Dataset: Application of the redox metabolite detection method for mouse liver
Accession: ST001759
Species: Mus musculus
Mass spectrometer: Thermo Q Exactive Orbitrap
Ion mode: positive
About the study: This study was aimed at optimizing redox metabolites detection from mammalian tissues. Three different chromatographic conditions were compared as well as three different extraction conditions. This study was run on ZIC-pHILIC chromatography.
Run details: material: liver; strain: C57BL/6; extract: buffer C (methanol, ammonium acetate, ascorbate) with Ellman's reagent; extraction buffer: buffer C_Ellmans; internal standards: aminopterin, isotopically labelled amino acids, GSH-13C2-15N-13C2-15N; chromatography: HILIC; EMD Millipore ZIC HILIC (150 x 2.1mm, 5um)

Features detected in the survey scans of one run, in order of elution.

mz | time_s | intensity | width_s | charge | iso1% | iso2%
210.930 | 96 | 4.9e4 | 63 | - | - | -
685.616 | 96 | 4.5e4 | 9 | - | - | -
449.294 | 96 | 4.2e4 | 53 | - | - | -
238.199 | 96 | 4.0e4 | 14 | - | - | -
145.986 | 96 | 3.6e4 | 27 | - | - | -
177.055 | 96 | 3.5e4 | 12 | - | - | -
235.913 | 96 | 3.4e4 | 8 | - | - | -
151.012 | 96 | 3.4e4 | 6 | - | - | -
233.915 | 96 | 3.3e4 | 18 | - | - | -
262.166 | 96 | 2.9e4 | 9 | - | - | -
220.119 | 96 | 2.9e4 | 17 | - | - | -
252.123 | 97 | 4.3e4 | 56 | - | - | -
360.977 | 97 | 4.0e4 | 44 | - | - | -
577.413 | 97 | 4.0e4 | 53 | - | - | -
174.992 | 97 | 3.8e4 | 12 | - | - | -
289.273 | 97 | 3.6e4 | 18 | - | - | -
270.315 | 97 | 3.5e4 | 42 | - | - | -
415.211 | 99 | 7.0e4 | 89 | - | - | -
471.105 | 99 | 4.9e4 | 57 | - | - | -
305.268 | 99 | 4.8e4 | 84 | - | - | -
345.887 | 99 | 4.0e4 | 51 | - | - | -
926.813 | 99 | 3.7e4 | 12 | - | - | -
111.055 | 99 | 3.1e4 | 6 | - | - | -
74.099 | 100 | 8.4e4 | 8 | - | - | -
417.040 | 100 | 7.3e4 | 89 | - | - | -
358.980 | 100 | 7.2e4 | 62 | - | - | -
766.690 | 102 | 4.0e4 | 36 | - | - | -
866.589 | 103 | 2.8e5 | 6 | - | - | -
766.568 | 103 | 2.5e5 | 22 | - | - | -
864.573 | 103 | 2.0e5 | 6 | - | - | -
361.273 | 103 | 1.5e5 | 6 | - | - | -
387.290 | 103 | 1.3e5 | 6 | - | - | -
859.531 | 105 | 2.5e5 | 7 | - | - | -
625.518 | 105 | 2.4e5 | 7 | - | - | -
860.539 | 105 | 2.2e5 | 4 | - | - | -
902.574 | 105 | 1.9e5 | 7 | - | - | -
601.518 | 105 | 1.8e5 | 9 | - | - | -
749.531 | 105 | 1.6e5 | 6 | - | - | -
638.571 | 105 | 1.6e5 | 9 | - | - | -
878.568 | 106 | 2.6e5 | 10 | - | - | -
885.366 | 106 | 2.5e5 | 7 | - | - | -
684.554 | 106 | 2.0e5 | 9 | - | - | -
852.554 | 106 | 1.8e5 | 7 | - | - | -
835.534 | 106 | 1.1e5 | 6 | - | - | -
87.398 | 108 | 2.5e5 | 9 | - | - | -
84.946 | 108 | 1.8e5 | 18 | - | - | -
84.945 | 108 | 1.5e5 | 16 | - | - | -
538.162 | 108 | 1.1e5 | 13 | - | - | -
82.278 | 108 | 7.4e4 | 12 | - | - | -
84.619 | 109 | 2.2e5 | 9 | - | - | -
858.598 | 109 | 2.1e5 | 13 | - | - | -
686.201 | 109 | 1.2e5 | 10 | - | - | -
85.057 | 109 | 9.5e4 | 10 | - | - | -
85.058 | 109 | 9.1e4 | 9 | - | - | -
82.279 | 109 | 8.2e4 | 13 | - | - | -
90.178 | 111 | 2.8e5 | 16 | - | - | -
89.954 | 111 | 2.6e5 | 16 | - | - | -
92.507 | 111 | 2.4e5 | 13 | - | - | -
92.731 | 111 | 2.3e5 | 13 | - | - | -
860.612 | 111 | 2.2e5 | 19 | 1 | 76 | -
792.588 | 111 | 2.1e5 | 16 | 1 | 50 | -
714.505 | 111 | 2.1e5 | 13 | - | - | -
81.393 | 111 | 1.9e5 | 22 | - | - | -
92.844 | 111 | 1.7e5 | 19 | - | - | -
92.620 | 111 | 1.7e5 | 12 | - | - | -
89.393 | 111 | 1.6e5 | 12 | - | - | -
752.520 | 111 | 1.5e5 | 16 | - | - | -
89.394 | 111 | 1.4e5 | 12 | - | - | -
92.619 | 111 | 1.3e5 | 15 | - | - | -
92.285 | 111 | 1.2e5 | 13 | - | - | -
724.527 | 111 | 1.2e5 | 7 | - | - | -
92.283 | 111 | 1.0e5 | 9 | - | - | -
87.621 | 111 | 9.3e4 | 9 | - | - | -
91.769 | 111 | 8.3e4 | 10 | - | - | -
90.288 | 111 | 8.2e4 | 10 | - | - | -
706.537 | 112 | 2.7e5 | 22 | 1 | 59 | -
87.174 | 112 | 2.6e5 | 19 | - | - | -
87.285 | 112 | 2.6e5 | 13 | - | - | -
87.509 | 112 | 2.4e5 | 31 | - | - | -
81.394 | 112 | 2.3e5 | 19 | - | - | -
90.176 | 112 | 2.0e5 | 22 | - | - | -
822.561 | 112 | 1.8e5 | 9 | - | - | -
189.641 | 112 | 1.7e5 | 21 | - | - | -
89.952 | 112 | 1.7e5 | 12 | - | - | -
818.604 | 112 | 1.7e5 | 9 | - | - | -
92.843 | 112 | 1.6e5 | 15 | - | - | -
81.506 | 112 | 1.5e5 | 12 | - | - | -
201.641 | 112 | 1.5e5 | 7 | - | - | -
81.504 | 112 | 1.5e5 | 12 | - | - | -
84.732 | 112 | 1.3e5 | 19 | - | - | -
538.519 | 112 | 1.2e5 | 15 | - | - | -
758.220 | 112 | 1.1e5 | 12 | - | - | -
442.037 | 114 | 2.4e5 | 10 | - | - | -
537.165 | 114 | 2.3e5 | 12 | - | - | -
746.604 | 114 | 1.9e5 | 22 | - | - | -
718.534 | 114 | 1.8e5 | 22 | - | - | -
759.128 | 114 | 1.6e5 | 9 | - | - | -
819.571 | 114 | 1.6e5 | 15 | - | - | -
772.548 | 114 | 1.4e5 | 12 | - | - | -
317.211 | 115 | 2.5e5 | 7 | - | - | -
86.953 | 115 | 2.1e5 | 16 | - | - | -
660.453 | 115 | 1.5e5 | 10 | - | - | -
544.370 | 115 | 1.5e5 | 12 | - | - | -
84.731 | 115 | 1.3e5 | 18 | - | - | -
824.614 | 115 | 1.0e5 | 15 | - | - | -
84.286 | 117 | 2.4e5 | 15 | - | - | -
570.282 | 117 | 2.2e5 | 12 | - | - | -
800.613 | 117 | 1.9e5 | 15 | - | - | -
470.068 | 117 | 1.9e5 | 10 | - | - | -
84.397 | 117 | 1.6e5 | 9 | - | - | -
744.587 | 117 | 1.4e5 | 9 | - | - | -
689.558 | 117 | 1.4e5 | 13 | - | - | -
330.008 | 117 | 1.1e5 | 13 | - | - | -
839.632 | 117 | 1.1e5 | 10 | - | - | -
304.175 | 118 | 2.7e5 | 10 | - | - | -
530.389 | 118 | 2.3e5 | 9 | - | - | -
472.347 | 118 | 2.3e5 | 9 | - | - | -
339.252 | 118 | 2.1e5 | 7 | - | - | -
526.313 | 118 | 2.1e5 | 16 | - | - | -
560.399 | 118 | 1.9e5 | 10 | - | - | -
638.329 | 118 | 1.8e5 | 7 | - | - | -
98.984 | 118 | 1.6e5 | 12 | - | - | -
588.430 | 118 | 1.5e5 | 7 | - | - | -
775.600 | 118 | 1.4e5 | 12 | - | - | -
632.421 | 118 | 1.3e5 | 6 | - | - | -
574.415 | 118 | 1.1e5 | 7 | - | - | -
78.173 | 118 | 1.0e5 | 12 | - | - | -
81.617 | 118 | 8.9e4 | 13 | - | - | -
759.629 | 120 | 2.7e5 | 18 | - | - | -
603.292 | 120 | 2.3e5 | 12 | - | - | -
269.226 | 120 | 2.2e5 | 40 | - | - | -
516.374 | 120 | 2.1e5 | 12 | - | - | -
588.393 | 120 | 2.0e5 | 16 | - | - | -
555.292 | 120 | 1.6e5 | 7 | - | - | -
546.383 | 120 | 1.3e5 | 7 | - | - | -
89.060 | 120 | 1.3e5 | 7 | - | - | -
594.376 | 120 | 1.2e5 | 9 | - | - | -
701.558 | 121 | 2.3e5 | 18 | - | - | -
546.282 | 121 | 1.9e5 | 9 | - | - | -
530.353 | 121 | 1.8e5 | 12 | - | - | -
548.370 | 121 | 1.6e5 | 7 | - | - | -
428.321 | 121 | 1.5e5 | 6 | - | - | -
126.103 | 121 | 1.3e5 | 12 | - | - | -
464.373 | 121 | 1.2e5 | 7 | - | - | -
263.164 | 121 | 1.2e5 | 6 | - | - | -
458.332 | 123 | 2.1e5 | 10 | - | - | -
486.327 | 123 | 2.1e5 | 12 | - | - | -
574.378 | 123 | 2.1e5 | 9 | - | - | -
369.351 | 123 | 2.0e5 | 12 | - | - | -
502.358 | 123 | 1.9e5 | 10 | - | - | -
500.343 | 123 | 1.8e5 | 10 | - | - | -
496.273 | 123 | 1.7e5 | 12 | - | - | -
444.316 | 124 | 2.8e5 | 7 | - | - | -
456.404 | 124 | 2.7e5 | 12 | 1 | 37 | -
414.305 | 124 | 2.5e5 | 7 | - | - | -
508.339 | 124 | 2.5e5 | 13 | - | - | -
560.363 | 124 | 1.8e5 | 6 | - | - | -
545.461 | 124 | 1.8e5 | 13 | - | - | -
209.154 | 124 | 1.3e5 | 6 | - | - | -
78.174 | 124 | 1.2e5 | 19 | - | - | -
442.301 | 126 | 2.9e5 | 9 | - | - | -
113.060 | 126 | 2.5e5 | 13 | - | - | -
306.206 | 126 | 2.3e5 | 7 | - | - | -
472.311 | 126 | 2.0e5 | 9 | - | - | -
448.341 | 126 | 1.7e5 | 9 | - | - | -
572.370 | 126 | 1.0e5 | 9 | - | - | -
400.290 | 127 | 2.2e5 | 7 | - | - | -
539.389 | 127 | 1.4e5 | 12 | - | - | -
192.138 | 127 | 1.2e5 | 97 | - | - | -
731.605 | 129 | 2.4e5 | 43 | - | - | -
428.285 | 129 | 1.9e5 | 13 | - | - | -
295.211 | 129 | 1.5e5 | 7 | - | - | -
382.295 | 130 | 2.9e5 | 16 | - | - | -
240.193 | 130 | 1.8e5 | 13 | - | - | -
207.159 | 130 | 1.4e5 | 10 | - | - | -
239.996 | 132 | 2.5e5 | 10 | - | - | -
452.277 | 132 | 2.4e5 | 13 | - | - | -
254.075 | 132 | 2.4e5 | 18 | - | - | -
442.352 | 132 | 2.2e5 | 9 | - | - | -
458.296 | 132 | 1.9e5 | 9 | - | - | -
444.368 | 133 | 2.9e5 | 12 | - | - | -
468.308 | 133 | 2.1e5 | 18 | - | - | -
249.115 | 133 | 2.1e5 | 9 | - | - | -
514.283 | 133 | 2.0e5 | 12 | - | - | -
153.070 | 133 | 1.4e5 | 15 | - | - | -
91.769 | 133 | 1.3e5 | 15 | - | - | -
129.070 | 135 | 2.4e5 | 18 | - | - | -
153.028 | 135 | 2.4e5 | 15 | - | - | -
597.363 | 135 | 2.0e5 | 7 | - | - | -
788.670 | 136 | 2.7e5 | 31 | - | - | -
210.196 | 136 | 2.5e5 | 31 | - | - | -
141.010 | 136 | 2.1e5 | 22 | - | - | -
282.279 | 136 | 1.8e5 | 16 | - | - | -
343.295 | 138 | 2.5e5 | 12 | - | - | -
226.180 | 138 | 2.3e5 | 16 | - | - | -
191.043 | 138 | 2.3e5 | 13 | - | - | -
759.629 | 138 | 1.6e5 | 24 | - | - | -
137.015 | 138 | 1.3e5 | 16 | - | - | -
168.039 | 139 | 2.4e5 | 16 | - | - | -
138.994 | 139 | 2.3e5 | 12 | - | - | -
307.201 | 139 | 1.9e5 | 9 | - | - | -
438.378 | 139 | 1.7e5 | 13 | - | - | -
237.196 | 141 | 2.8e5 | 84 | - | - | -
165.028 | 141 | 2.8e5 | 22 | - | - | -
73.065 | 141 | 1.2e5 | 18 | - | - | -
344.227 | 142 | 2.9e5 | 7 | - | - | -
267.116 | 142 | 2.3e5 | 12 | - | - | -
301.293 | 142 | 1.4e5 | 12 | - | - | -
385.098 | 144 | 1.7e5 | 6 | - | - | -
136.105 | 144 | 1.6e5 | 30 | - | - | -
242.084 | 144 | 1.5e5 | 15 | - | - | -
620.436 | 144 | 1.4e5 | 37 | - | - | -
316.248 | 144 | 1.3e5 | 6 | - | - | -
214.180 | 144 | 1.3e5 | 18 | - | - | -
312.167 | 144 | 1.2e5 | 18 | - | - | -
829.554 | 144 | 9.5e4 | 37 | - | - | -
300.201 | 145 | 2.4e5 | 6 | - | - | -
112.087 | 145 | 1.7e5 | 45 | - | - | -
139.988 | 145 | 1.7e5 | 89 | - | - | -
174.112 | 145 | 1.6e5 | 13 | - | - | -
116.053 | 145 | 1.5e5 | 241 | - | - | -
102.091 | 145 | 1.5e5 | 10 | - | - | -
328.011 | 145 | 1.3e5 | 387 | - | - | -
207.159 | 145 | 1.0e5 | 342 | - | - | -
204.087 | 145 | 9.1e4 | 10 | - | - | -
738.507 | 145 | 9.1e4 | 9 | - | - | -
195.088 | 145 | 8.9e4 | 148 | - | - | -
231.170 | 147 | 2.7e5 | 7 | - | - | -
447.347 | 147 | 1.9e5 | 218 | - | - | -
347.221 | 147 | 1.8e5 | 7 | - | - | -
418.126 | 147 | 1.8e5 | 6 | - | - | -
208.097 | 147 | 1.7e5 | 7 | - | - | -
747.571 | 147 | 1.3e5 | 16 | - | - | -
270.217 | 147 | 1.2e5 | 7 | - | - | -
446.157 | 147 | 1.1e5 | 9 | - | - | -
236.084 | 147 | 1.1e5 | 13 | - | - | -
236.222 | 147 | 9.5e4 | 12 | - | - | -
792.587 | 147 | 7.6e4 | 10 | - | - | -
225.068 | 148 | 1.6e5 | 13 | - | - | -
343.087 | 148 | 1.5e5 | 25 | - | - | -
196.097 | 148 | 1.4e5 | 7 | - | - | -
758.625 | 148 | 1.3e5 | 18 | - | - | -
126.103 | 148 | 1.3e5 | 77 | - | - | -
128.107 | 148 | 1.3e5 | 33 | - | - | -
172.097 | 148 | 1.2e5 | 9 | - | - | -
790.619 | 148 | 1.2e5 | 15 | - | - | -
360.066 | 148 | 9.1e4 | 9 | - | - | -
90.178 | 148 | 6.5e4 | 9 | - | - | -
207.039 | 150 | 2.2e5 | 13 | - | - | -
211.180 | 150 | 1.5e5 | 60 | - | - | -
793.555 | 150 | 1.5e5 | 10 | - | - | -
267.107 | 150 | 1.3e5 | 10 | - | - | -
838.627 | 150 | 1.1e5 | 18 | - | - | -
434.334 | 150 | 1.1e5 | 24 | - | - | -
610.183 | 150 | 1.0e5 | 58 | - | - | -
154.098 | 150 | 9.2e4 | 36 | - | - | -
158.986 | 150 | 8.9e4 | 30 | - | - | -
836.543 | 150 | 8.5e4 | 12 | - | - | -
791.540 | 150 | 8.4e4 | 28 | - | - | -
111.092 | 150 | 8.0e4 | 42 | - | - | -
295.120 | 151 | 2.4e5 | 13 | - | - | -
418.144 | 151 | 1.5e5 | 9 | - | - | -
228.096 | 151 | 1.3e5 | 13 | - | - | -
142.078 | 151 | 9.6e4 | 13 | - | - | -
211.070 | 152 | 2.2e5 | 13 | - | - | -
256.055 | 152 | 1.9e5 | 19 | - | - | -
179.044 | 152 | 1.6e5 | 12 | - | - | -
386.136 | 152 | 1.5e5 | 16 | - | - | -
113.964 | 152 | 1.4e5 | 36 | - | - | -
141.102 | 152 | 1.2e5 | 15 | - | - | -
122.071 | 152 | 9.1e4 | 36 | - | - | -
815.695 | 152 | 8.9e4 | 25 | - | - | -
364.342 | 152 | 7.2e4 | 15 | - | - | -
212.149 | 152 | 7.1e4 | 15 | - | - | -
302.305 | 152 | 5.9e4 | 15 | - | - | -
708.487 | 152 | 5.6e4 | 22 | - | - | -
219.095 | 154 | 1.5e5 | 15 | - | - | -
424.363 | 154 | 9.1e4 | 86 | - | - | -
206.045 | 154 | 8.6e4 | 15 | - | - | -
177.113 | 155 | 1.1e5 | 48 | - | - | -
244.091 | 157 | 1.7e5 | 24 | - | - | -
132.102 | 157 | 7.4e4 | 10 | - | - | -
156.138 | 157 | 6.0e4 | 21 | - | - | -
126.066 | 157 | 5.4e4 | 28 | - | - | -
163.087 | 158 | 2.4e5 | 13 | - | - | -
87.175 | 158 | 5.6e4 | 7 | - | - | -
156.991 | 160 | 1.5e5 | 98 | - | - | -
221.198 | 160 | 1.0e5 | 19 | - | - | -
538.164 | 160 | 7.1e4 | 25 | - | - | -
140.082 | 160 | 6.3e4 | 21 | - | - | -
274.201 | 161 | 1.5e5 | 22 | - | - | -
184.002 | 161 | 9.6e4 | 34 | - | - | -
181.026 | 161 | 8.0e4 | 9 | - | - | -
149.117 | 161 | 6.1e4 | 27 | - | - | -
137.082 | 161 | 5.8e4 | 34 | - | - | -
255.065 | 164 | 2.1e5 | 15 | - | - | -
221.036 | 164 | 2.1e5 | 21 | - | - | -
254.075 | 164 | 1.4e5 | 19 | - | - | -
339.264 | 164 | 1.0e5 | 63 | - | - | -
236.222 | 164 | 1.0e5 | 15 | - | - | -
146.060 | 164 | 8.8e4 | 13 | - | - | -
294.227 | 164 | 7.5e4 | 77 | - | - | -
272.104 | 164 | 6.5e4 | 13 | - | - | -
170.997 | 164 | 4.4e4 | 19 | - | - | -
269.095 | 166 | 2.5e5 | 21 | - | - | -
144.102 | 166 | 5.9e4 | 25 | - | - | -
432.237 | 166 | 5.5e4 | 18 | - | - | -
588.447 | 166 | 5.3e4 | 10 | - | - | -
193.041 | 167 | 1.9e5 | 19 | - | - | -
237.133 | 167 | 8.3e4 | 21 | - | - | -
546.464 | 167 | 8.0e4 | 58 | - | - | -
754.535 | 167 | 5.8e4 | 10 | - | - | -
163.098 | 169 | 8.0e4 | 58 | - | - | -
796.736 | 169 | 7.9e4 | 58 | - | - | -
223.033 | 169 | 6.4e4 | 16 | - | - | -
195.039 | 169 | 5.9e4 | 16 | - | - | -
388.394 | 169 | 5.9e4 | 16 | - | - | -
192.168 | 169 | 5.7e4 | 36 | - | - | -
862.783 | 169 | 4.9e4 | 21 | - | - | -
241.063 | 170 | 8.7e4 | 21 | - | - | -
374.063 | 170 | 7.6e4 | 31 | - | - | -
794.721 | 170 | 7.5e4 | 68 | - | - | -
295.165 | 170 | 7.2e4 | 22 | - | - | -
188.055 | 170 | 6.2e4 | 15 | - | - | -
452.108 | 170 | 5.8e4 | 13 | - | - | -
810.751 | 170 | 5.6e4 | 24 | - | - | -
136.087 | 170 | 5.6e4 | 25 | - | - | -
758.623 | 170 | 4.5e4 | 10 | - | - | -
130.086 | 172 | 2.7e5 | 16 | - | - | -
294.140 | 172 | 2.2e5 | 13 | - | - | -
209.013 | 172 | 2.2e5 | 85 | - | - | -
89.060 | 172 | 1.9e5 | 54 | - | - | -
903.819 | 172 | 1.4e5 | 86 | - | - | -
170.045 | 172 | 1.2e5 | 13 | - | - | -
878.814 | 172 | 1.1e5 | 51 | - | - | -
217.057 | 172 | 7.8e4 | 10 | - | - | -
196.154 | 172 | 7.2e4 | 9 | - | - | -
400.305 | 172 | 6.6e4 | 40 | - | - | -
256.263 | 172 | 4.6e4 | 9 | - | - | -
169.134 | 172 | 4.2e4 | 10 | - | - | -
397.152 | 173 | 1.2e5 | 21 | - | - | -
139.018 | 173 | 8.2e4 | 55 | - | - | -
241.154 | 173 | 4.6e4 | 18 | - | - | -
178.036 | 173 | 4.4e4 | 16 | - | - | -
74.098 | 176 | 7.6e4 | 49 | - | - | -
173.165 | 176 | 5.6e4 | 34 | - | - | -
216.123 | 176 | 5.3e4 | 12 | - | - | -
125.107 | 176 | 4.7e4 | 16 | - | - | -
284.331 | 178 | 5.7e4 | 25 | - | - | -
169.097 | 178 | 5.5e4 | 13 | - | - | -
73.076 | 178 | 4.7e4 | 15 | - | - | -
308.279 | 178 | 4.3e4 | 12 | - | - | -
298.096 | 179 | 2.2e5 | 15 | - | - | -
876.800 | 179 | 2.0e5 | 73 | 1 | 54 | -
906.842 | 179 | 6.4e4 | 34 | - | - | -
879.818 | 179 | 6.2e4 | 22 | - | - | -
159.117 | 179 | 5.4e4 | 22 | - | - | -
190.050 | 179 | 5.2e4 | 21 | - | - | -
101.060 | 179 | 4.5e4 | 9 | - | - | -
149.013 | 181 | 8.0e4 | 37 | - | - | -
192.069 | 182 | 7.0e4 | 15 | - | - | -
121.966 | 182 | 6.0e4 | 10 | - | - | -
233.915 | 184 | 1.2e5 | 24 | - | - | -
431.129 | 185 | 2.6e5 | 36 | - | - | -
476.394 | 185 | 1.3e5 | 67 | - | - | -
416.373 | 185 | 1.3e5 | 73 | - | - | -
235.913 | 185 | 1.2e5 | 30 | - | - | -
436.160 | 185 | 7.7e4 | 21 | - | - | -
366.212 | 185 | 6.5e4 | 21 | - | - | -
118.086 | 185 | 5.9e4 | 15 | - | - | -
141.102 | 185 | 5.4e4 | 7 | - | - | -
304.212 | 187 | 1.5e5 | 18 | - | - | -
305.160 | 187 | 1.2e5 | 19 | - | - | -
294.170 | 187 | 1.2e5 | 22 | - | - | -
836.767 | 187 | 9.7e4 | 66 | - | - | -
471.105 | 187 | 9.0e4 | 45 | - | - | -
360.977 | 187 | 8.5e4 | 46 | - | - | -
103.956 | 187 | 8.0e4 | 57 | - | - | -
137.071 | 187 | 7.3e4 | 16 | - | - | -
849.771 | 187 | 6.6e4 | 78 | - | - | -
928.830 | 187 | 6.2e4 | 28 | - | - | -
105.954 | 187 | 4.9e4 | 9 | - | - | -
152.118 | 187 | 4.8e4 | 15 | - | - | -
473.103 | 187 | 4.7e4 | 19 | - | - | -
284.196 | 188 | 2.3e5 | 54 | - | - | -
415.042 | 188 | 2.0e5 | 48 | - | - | -
247.107 | 188 | 1.7e5 | 16 | - | - | -
417.040 | 188 | 1.1e5 | 52 | - | - | -
905.834 | 188 | 1.1e5 | 55 | - | - | -
145.170 | 188 | 8.3e4 | 70 | - | - | -
164.082 | 188 | 8.1e4 | 13 | - | - | -
824.767 | 188 | 7.8e4 | 51 | - | - | -
145.986 | 188 | 7.3e4 | 21 | - | - | -
123.047 | 190 | 2.4e5 | 12 | - | - | -
268.960 | 190 | 1.9e5 | 33 | - | - | -
477.950 | 190 | 1.7e5 | 24 | - | - | -
431.384 | 190 | 1.2e5 | 21 | - | - | -
931.850 | 190 | 1.1e5 | 55 | 1 | 57 | -
408.272 | 190 | 1.0e5 | 46 | - | - | -
253.191 | 190 | 8.7e4 | 19 | - | - | -
